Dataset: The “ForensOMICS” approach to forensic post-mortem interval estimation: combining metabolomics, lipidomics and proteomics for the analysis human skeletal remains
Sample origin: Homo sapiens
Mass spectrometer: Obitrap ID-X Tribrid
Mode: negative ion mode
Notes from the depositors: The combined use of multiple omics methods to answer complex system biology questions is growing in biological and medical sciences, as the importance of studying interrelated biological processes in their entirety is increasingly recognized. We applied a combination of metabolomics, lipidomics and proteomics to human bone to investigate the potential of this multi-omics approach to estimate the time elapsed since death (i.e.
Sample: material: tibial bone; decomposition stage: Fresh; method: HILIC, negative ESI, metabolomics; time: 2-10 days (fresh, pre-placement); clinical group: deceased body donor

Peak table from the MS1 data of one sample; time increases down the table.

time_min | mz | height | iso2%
5.47 | 518.383 | 7.3e4 | -
5.47 | 1191.764 | 6.6e4 | 30
5.47 | 632.359 | 3.9e4 | -
5.47 | 950.511 | 3.2e4 | -
5.47 | 875.504 | 3.1e4 | -
5.47 | 1085.483 | 2.9e4 | -
5.48 | 535.374 | 4.2e4 | -
5.48 | 472.377 | 3.9e4 | -
5.48 | 654.501 | 3.0e4 | -
5.49 | 510.348 | 2.8e4 | -
5.49 | 749.542 | 3.7e4 | -
5.51 | 446.374 | 1.4e5 | -
5.55 | 773.530 | 9.5e4 | 21
5.55 | 467.445 | 3.9e4 | -
5.55 | 657.495 | 3.0e4 | -
5.56 | 727.387 | 4.5e4 | -
5.56 | 674.510 | 4.0e4 | -
5.59 | 680.516 | 1.2e5 | -
5.59 | 793.489 | 3.3e4 | -
5.59 | 532.398 | 2.8e4 | -
5.64 | 516.416 | 7.5e4 | 31
5.64 | 640.422 | 5.3e4 | -
5.64 | 431.351 | 2.8e4 | -
5.65 | 526.445 | 1.0e5 | -
5.66 | 653.497 | 6.6e4 | -
5.66 | 543.435 | 6.2e4 | -
5.66 | 523.362 | 5.5e4 | -
5.68 | 517.297 | 7.6e4 | -
5.68 | 771.562 | 3.5e4 | -
5.68 | 700.525 | 3.5e4 | -
5.70 | 374.905 | 6.2e4 | -
5.70 | 491.248 | 3.6e4 | -
5.72 | 1181.746 | 3.6e4 | -
5.75 | 789.534 | 4.2e4 | -
5.75 | 634.343 | 3.1e4 | -
5.76 | 409.309 | 1.1e5 | -
5.77 | 542.432 | 1.0e5 | -
5.77 | 569.451 | 9.7e4 | -
5.77 | 666.438 | 8.5e4 | -
5.77 | 544.430 | 3.4e4 | -
